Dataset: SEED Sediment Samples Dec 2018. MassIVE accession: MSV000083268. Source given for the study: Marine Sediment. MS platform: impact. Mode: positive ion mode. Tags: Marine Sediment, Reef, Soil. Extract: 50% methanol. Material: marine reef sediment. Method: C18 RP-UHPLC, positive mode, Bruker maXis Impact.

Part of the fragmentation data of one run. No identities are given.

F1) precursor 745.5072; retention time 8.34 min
745.507 [1000]

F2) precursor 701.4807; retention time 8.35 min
701.481 [1000]

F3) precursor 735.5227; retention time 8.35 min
307.263 [5]
309.279 [86]
401.298 [5]
732.495 [14]
732.947 [7]
733.490 [5]
735.523 [1000]

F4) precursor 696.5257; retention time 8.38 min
89.062 [42]
158.966 [32]
226.952 [43]
309.280 [505]
310.282 [91]
692.495 [196]
693.503 [1000]
694.502 [246]

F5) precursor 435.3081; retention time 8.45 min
309.283 [15]
435.308 [1000]

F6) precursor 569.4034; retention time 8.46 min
90.977 [67]
128.954 [55]
158.963 [164]
226.951 [243]
567.356 [259]
567.864 [127]
569.402 [1000]

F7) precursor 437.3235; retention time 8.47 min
435.309 [339]
437.324 [1000]

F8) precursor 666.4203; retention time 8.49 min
90.976 [59]
158.962 [97]
190.924 [50]
200.953 [281]
226.952 [63]
263.236 [55]
283.267 [65]
307.266 [100]
326.892 [51]
381.290 [50]
633.905 [54]
663.429 [311]
664.432 [158]
666.417 [1000]

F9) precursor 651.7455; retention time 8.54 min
158.964 [124]
200.952 [60]
226.951 [77]
307.265 [56]
607.379 [69]
648.389 [79]
649.158 [67]
649.414 [979]
649.915 [531]
651.745 [1000]

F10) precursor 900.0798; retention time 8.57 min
133.082 [21]
158.964 [36]
200.952 [42]
226.953 [85]
227.200 [23]
228.206 [17]
241.182 [26]
307.264 [121]
308.267 [30]
309.266 [14]
351.300 [15]
352.920 [34]
354.897 [19]
420.890 [16]
488.887 [25]
692.870 [16]
833.533 [19]
896.218 [16]
896.557 [32]
896.889 [18]
897.578 [40]
900.081 [1000]

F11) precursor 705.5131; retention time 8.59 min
90.975 [10]
158.962 [11]
200.952 [14]
226.951 [50]
232.912 [10]
308.266 [6]
605.392 [7]
644.017 [6]
672.433 [6]
702.485 [17]
703.464 [11]
705.512 [1000]

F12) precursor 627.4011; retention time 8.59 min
158.963 [11]
200.954 [11]
216.923 [7]
226.954 [17]
311.293 [66]
477.994 [7]
542.022 [8]
607.372 [9]
623.899 [15]
624.033 [71]
624.390 [27]
625.044 [12]
625.425 [12]
627.401 [1000]

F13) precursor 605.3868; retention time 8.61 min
128.952 [7]
144.077 [7]
200.953 [59]
202.850 [7]
216.923 [7]
311.294 [60]
312.300 [8]
336.928 [6]
601.868 [9]
603.392 [8]
605.387 [1000]

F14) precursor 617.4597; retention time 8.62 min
269.936 [6]
289.942 [6]
291.940 [6]
331.953 [9]
351.960 [11]
393.967 [18]
413.979 [10]
415.976 [12]
455.991 [16]
475.993 [16]
477.990 [34]
540.005 [78]
541.010 [7]
558.018 [25]
583.373 [91]
583.875 [64]
584.381 [14]
584.877 [9]
614.888 [6]
617.460 [1000]

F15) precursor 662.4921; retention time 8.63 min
158.960 [156]
200.951 [191]
226.953 [164]
252.882 [126]
337.303 [103]
562.364 [90]
627.404 [253]
627.909 [102]
636.732 [137]
659.435 [170]
659.904 [126]
660.433 [123]
660.743 [100]
662.487 [1000]

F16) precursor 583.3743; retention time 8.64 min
184.884 [8]
311.294 [55]
312.301 [8]
580.367 [9]
583.374 [1000]

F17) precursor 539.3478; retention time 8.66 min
200.952 [33]
311.295 [65]
312.298 [6]
539.347 [1000]

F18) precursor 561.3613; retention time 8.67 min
90.975 [25]
158.963 [41]
218.917 [23]
311.294 [46]
559.131 [51]
559.415 [33]
559.512 [60]
561.361 [1000]

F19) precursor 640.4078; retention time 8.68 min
184.890 [33]
200.952 [47]
283.261 [185]
307.262 [29]
310.925 [35]
311.295 [60]
337.311 [66]
402.849 [30]
539.354 [30]
637.373 [47]
637.637 [42]
640.407 [1000]

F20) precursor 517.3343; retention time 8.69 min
184.886 [7]
311.294 [54]
312.298 [11]
517.334 [1000]

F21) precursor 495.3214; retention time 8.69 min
90.977 [15]
158.966 [10]
184.888 [18]
226.951 [19]
242.848 [8]
311.292 [61]
312.297 [20]
493.213 [9]
493.347 [6]
495.322 [1000]

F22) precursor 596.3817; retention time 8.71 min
133.086 [7]
188.104 [7]
200.952 [53]
226.953 [10]
283.260 [8]
311.288 [8]
312.324 [6]
337.310 [29]
338.317 [10]
495.317 [6]
561.356 [6]
593.609 [10]
596.381 [1000]

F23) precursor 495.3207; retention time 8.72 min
90.976 [26]
158.963 [66]
184.889 [39]
226.951 [40]
311.293 [30]
495.320 [1000]

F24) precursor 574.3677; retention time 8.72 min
200.950 [5]
337.313 [26]
338.320 [10]
574.367 [1000]

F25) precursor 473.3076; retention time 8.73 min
200.950 [117]
311.295 [50]
471.338 [60]
473.307 [1000]

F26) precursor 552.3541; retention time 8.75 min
89.061 [6]
184.890 [6]
226.948 [5]
227.199 [6]
337.306 [35]
338.310 [9]
550.623 [29]
552.353 [1000]

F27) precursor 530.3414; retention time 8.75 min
200.952 [17]
337.311 [24]
338.317 [10]
530.341 [1000]

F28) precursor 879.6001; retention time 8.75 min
226.949 [6]
311.293 [6]
877.579 [7]
879.600 [1000]

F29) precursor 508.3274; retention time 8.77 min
184.887 [8]
337.310 [21]
338.310 [6]
505.330 [7]
508.328 [1000]

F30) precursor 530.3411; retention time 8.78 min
64.977 [17]
158.965 [14]
200.950 [44]
337.315 [12]
437.236 [15]
530.341 [1000]

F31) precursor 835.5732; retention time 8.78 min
226.950 [13]
311.293 [5]
312.299 [5]
833.560 [44]
835.573 [1000]

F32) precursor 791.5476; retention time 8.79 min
789.531 [17]
791.547 [1000]

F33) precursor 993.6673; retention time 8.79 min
158.962 [8]
200.951 [6]
216.922 [6]
226.952 [16]
310.924 [8]
338.313 [6]
378.918 [7]
514.892 [7]
791.550 [8]
991.656 [10]
993.667 [1000]

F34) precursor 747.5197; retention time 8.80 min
200.952 [7]
747.520 [1000]

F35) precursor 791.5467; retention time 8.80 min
769.140 [11]
789.532 [208]
791.546 [1000]

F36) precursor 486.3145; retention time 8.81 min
80.949 [82]
90.977 [181]
128.952 [64]
158.963 [118]
184.886 [147]
216.919 [71]
226.951 [66]
228.228 [91]
283.260 [146]
337.315 [65]
484.466 [76]
486.312 [1000]

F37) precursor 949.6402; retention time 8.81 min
158.962 [8]
226.950 [18]
947.628 [8]
949.640 [1000]

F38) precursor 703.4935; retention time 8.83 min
226.951 [8]
703.494 [1000]

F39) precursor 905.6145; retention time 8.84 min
140.065 [6]
200.950 [11]
226.951 [33]
336.925 [9]
362.922 [11]
368.883 [5]
430.917 [8]
840.543 [6]
881.877 [11]
882.555 [6]
883.539 [5]
902.555 [6]
903.542 [9]
905.615 [1000]

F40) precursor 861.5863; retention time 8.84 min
837.512 [6]
859.578 [5]
861.587 [1000]

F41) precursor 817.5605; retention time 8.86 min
815.542 [6]
817.560 [1000]

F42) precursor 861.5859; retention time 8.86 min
90.976 [11]
158.960 [21]
200.951 [15]
216.922 [11]
226.950 [35]
320.864 [6]
338.314 [8]
352.894 [6]
384.865 [8]
386.850 [6]
796.524 [19]
813.162 [6]
837.517 [14]
837.846 [30]
838.182 [8]
838.515 [9]
838.812 [7]
842.524 [9]
843.184 [8]
859.507 [8]
859.563 [10]
861.586 [1000]

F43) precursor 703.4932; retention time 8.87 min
90.978 [73]
133.087 [47]
158.926 [45]
158.961 [80]
200.950 [77]
226.949 [645]
227.199 [57]
227.955 [47]
294.872 [38]
307.265 [180]
362.852 [48]
362.924 [48]
680.761 [115]
681.080 [86]
681.427 [89]
700.438 [140]
700.765 [70]
700.935 [56]
701.395 [84]
701.477 [796]
703.495 [1000]

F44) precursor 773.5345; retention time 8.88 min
226.951 [7]
307.262 [6]
771.521 [6]
773.534 [1000]

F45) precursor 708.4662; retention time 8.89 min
123.118 [6]
133.101 [8]
174.952 [6]
200.949 [8]
307.261 [36]
308.264 [10]
329.237 [9]
337.309 [127]
338.312 [27]
651.415 [8]
651.913 [7]
676.422 [11]
695.415 [8]
705.452 [14]
705.521 [7]
705.938 [14]
706.146 [9]
706.439 [23]
706.667 [10]
706.940 [13]
708.466 [1000]

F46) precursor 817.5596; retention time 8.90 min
133.084 [50]
158.964 [70]
216.923 [57]
226.950 [156]
307.259 [97]
329.238 [55]
488.872 [47]
664.426 [52]
752.493 [87]
752.995 [77]
769.156 [101]
786.494 [52]
787.998 [48]
793.493 [237]
793.820 [138]
794.159 [97]
794.494 [80]
798.162 [58]
798.498 [68]
813.840 [116]
815.541 [131]
817.560 [1000]

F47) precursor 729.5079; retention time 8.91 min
307.258 [6]
727.498 [7]
729.507 [1000]

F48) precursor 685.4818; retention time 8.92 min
226.947 [6]
307.258 [8]
685.482 [1000]

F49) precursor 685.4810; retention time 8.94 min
90.977 [16]
133.087 [9]
200.950 [15]
216.920 [39]
218.918 [11]
226.950 [28]
227.199 [10]
307.261 [12]
620.410 [23]
620.913 [9]
621.424 [9]
649.394 [12]
682.426 [13]
683.412 [18]
685.481 [1000]

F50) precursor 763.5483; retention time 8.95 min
158.963 [6]
200.949 [6]
216.926 [7]
226.950 [33]
294.937 [6]
352.893 [7]
730.480 [30]
730.981 [20]
731.481 [16]
739.457 [7]
739.799 [13]
740.127 [10]
763.549 [1000]

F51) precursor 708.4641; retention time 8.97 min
123.113 [11]
184.887 [12]
200.950 [40]
226.949 [21]
227.198 [14]
232.907 [11]
242.849 [11]
307.260 [28]
310.920 [23]
336.921 [21]
368.891 [16]
642.419 [19]
673.911 [12]
675.651 [12]
676.418 [12]
705.454 [19]
706.438 [26]
706.931 [11]
708.465 [1000]

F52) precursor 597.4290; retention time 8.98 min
90.976 [38]
158.963 [113]
190.922 [85]
200.950 [452]
312.328 [46]
326.899 [39]
597.429 [1000]

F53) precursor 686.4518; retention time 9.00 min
158.963 [43]
216.924 [24]
226.948 [36]
227.197 [28]
307.261 [29]
641.397 [17]
666.404 [30]
683.422 [45]
683.959 [29]
684.425 [29]
684.937 [30]
686.451 [1000]

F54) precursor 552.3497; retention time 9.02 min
90.976 [114]
158.961 [109]
216.921 [67]
226.947 [83]
346.784 [42]
549.342 [55]
550.621 [475]
552.347 [1000]

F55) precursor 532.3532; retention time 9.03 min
64.977 [83]
132.988 [39]
158.961 [76]
190.918 [53]
200.950 [176]
226.949 [90]
242.845 [46]
256.261 [112]
529.388 [37]
530.336 [841]
530.838 [351]
532.351 [1000]

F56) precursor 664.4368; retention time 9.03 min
158.964 [64]
190.924 [29]
200.949 [156]
216.923 [31]
226.948 [84]
252.875 [38]
283.264 [33]
307.260 [27]
311.294 [29]
632.400 [30]
641.738 [42]
642.063 [32]
662.414 [82]
664.435 [1000]

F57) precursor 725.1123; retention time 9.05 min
90.977 [25]
158.962 [36]
200.951 [55]
216.919 [26]
226.950 [51]
252.870 [17]
307.255 [24]
321.238 [16]
393.295 [37]
529.329 [15]
585.378 [17]
625.359 [131]
625.695 [87]
626.035 [72]
663.362 [17]
680.752 [36]
681.089 [44]
681.393 [18]
681.425 [36]
722.459 [43]
723.437 [23]
725.114 [1000]

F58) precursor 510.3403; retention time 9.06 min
88.075 [59]
102.088 [42]
227.195 [45]
228.234 [34]
256.261 [1000]
257.262 [100]
274.272 [77]
283.260 [846]
284.266 [88]
311.292 [32]
510.342 [225]

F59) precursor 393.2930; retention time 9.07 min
121.030 [26]
149.022 [672]
150.025 [78]
151.027 [21]
167.031 [23]
281.170 [71]
393.294 [1000]

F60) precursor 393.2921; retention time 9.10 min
121.026 [41]
149.021 [1000]
150.024 [110]
393.288 [45]

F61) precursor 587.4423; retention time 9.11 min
200.950 [34]
216.916 [17]
248.878 [15]
252.875 [16]
320.862 [15]
342.889 [15]
558.006 [19]
568.014 [17]
587.442 [1000]

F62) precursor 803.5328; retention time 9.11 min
90.975 [57]
158.962 [63]
200.951 [248]
216.919 [57]
226.949 [220]
227.198 [51]
301.134 [133]
336.927 [69]
394.881 [77]
413.262 [1000]
414.266 [144]
415.260 [39]
437.188 [41]
462.871 [40]
681.078 [36]
774.514 [86]
801.475 [43]
803.533 [73]

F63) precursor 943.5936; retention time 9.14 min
133.084 [13]
158.961 [36]
200.948 [22]
216.920 [10]
226.949 [36]
227.198 [17]
307.258 [34]
308.264 [9]
336.923 [16]
404.910 [14]
472.898 [9]
794.479 [49]
794.968 [33]
795.480 [26]
795.979 [10]
877.554 [32]
878.049 [21]
878.564 [13]
879.063 [9]
941.602 [9]
942.067 [8]
943.592 [1000]
